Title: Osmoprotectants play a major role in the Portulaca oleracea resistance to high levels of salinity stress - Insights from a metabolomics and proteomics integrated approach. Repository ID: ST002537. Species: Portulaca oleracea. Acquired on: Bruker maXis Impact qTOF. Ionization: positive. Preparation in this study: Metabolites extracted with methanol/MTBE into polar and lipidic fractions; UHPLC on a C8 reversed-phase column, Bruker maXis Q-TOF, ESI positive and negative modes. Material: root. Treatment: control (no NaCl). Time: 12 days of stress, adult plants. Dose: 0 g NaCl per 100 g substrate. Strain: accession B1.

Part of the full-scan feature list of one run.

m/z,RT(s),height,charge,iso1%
681.5,931,1.0e3,-,-
756.7,931,1.4e3,-,-
683.6,931,1.4e3,-,-
806.7,931,1.1e3,-,-
505.8,931,8.8e2,-,-
704.6,931,8.6e2,-,-
842.7,932,1.1e3,-,-
489.8,932,1.0e3,-,-
522.6,932,9.1e2,-,-
491.8,932,1.1e3,-,-
453.8,932,1.0e3,-,-
768.7,932,1.0e3,-,-
879.7,932,8.8e2,-,-
778.2,932,8.4e2,-,-
821.7,933,1.4e3,-,-
832.7,933,1.2e3,-,-
301.1,934,1.0e3,-,-
816.9,934,9.3e2,-,-
858.7,934,1.2e3,-,-
362.9,935,9.7e2,-,-
327.2,935,1.2e3,-,-
859.8,935,1.2e3,-,-
776.7,936,2.5e3,1,65
841.7,936,1.4e3,-,-
867.6,936,1.1e3,-,-
954.7,936,8.8e2,-,-
700.8,936,8.8e2,-,-
758.7,936,9.2e2,-,-
739.2,936,8.8e2,-,-
820.7,937,2.1e3,-,-
836.3,937,1.0e3,-,-
868.1,937,8.9e2,-,-
327.0,937,1.1e3,-,-
825.7,937,1.0e3,-,-
806.7,937,8.3e2,-,-
307.2,938,2.0e3,-,-
897.1,938,8.6e2,-,-
294.9,938,2.2e3,-,-
344.2,938,9.1e2,-,-
397.4,938,8.6e2,-,-
369.3,939,1.2e3,-,-
301.1,939,1.2e3,-,-
307.2,939,2.2e3,-,-
797.6,939,8.9e2,-,-
299.2,940,9.2e2,-,-
780.6,940,9.0e2,-,-
409.4,940,8.5e2,-,-
809.6,941,1.4e3,-,-
363.3,941,8.8e2,-,-
327.2,941,1.2e3,-,-
897.8,942,1.2e3,-,-
301.0,942,1.1e3,-,-
739.2,942,8.7e2,-,-
362.9,943,1.1e3,-,-
664.5,943,9.6e2,-,-
356.9,944,1.3e3,-,-
816.9,944,1.0e3,-,-
926.2,944,8.8e2,-,-
297.2,944,8.6e2,-,-
822.7,944,8.4e2,-,-
739.9,944,1.0e3,-,-
922.9,944,8.5e2,-,-
489.8,945,8.2e2,-,-
327.1,945,9.5e2,-,-
293.2,946,1.6e3,-,-
378.9,947,8.4e2,-,-
294.9,947,2.4e3,-,-
307.2,947,2.2e3,-,-
897.8,947,1.3e3,1,55
867.6,947,9.4e2,-,-
918.7,947,8.4e2,-,-
722.5,948,8.3e2,-,-
803.6,948,8.3e2,-,-
355.0,948,8.3e2,-,-
1042.2,948,9.4e2,-,-
409.4,948,8.6e2,-,-
868.7,949,1.1e3,-,-
758.9,949,9.6e2,-,-
901.7,949,8.9e2,-,-
894.3,949,8.3e2,-,-
896.8,949,1.6e3,-,-
810.1,950,8.4e2,-,-
327.1,950,1.2e3,-,-
1012.7,950,8.2e2,-,-
301.1,950,9.7e2,-,-
700.8,950,9.6e2,-,-
782.7,951,1.5e3,1,60
896.8,951,1.3e3,1,82
954.7,951,9.2e2,-,-
781.1,952,9.5e2,-,-
327.2,952,1.2e3,-,-
360.3,952,9.4e2,-,-
868.7,953,1.9e3,-,-
623.0,953,8.5e2,-,-
441.3,953,1.1e3,-,-
719.9,953,8.4e2,-,-
681.5,955,1.4e3,-,-
700.5,955,8.8e2,-,-
549.6,955,8.7e2,-,-
752.0,955,8.7e2,-,-
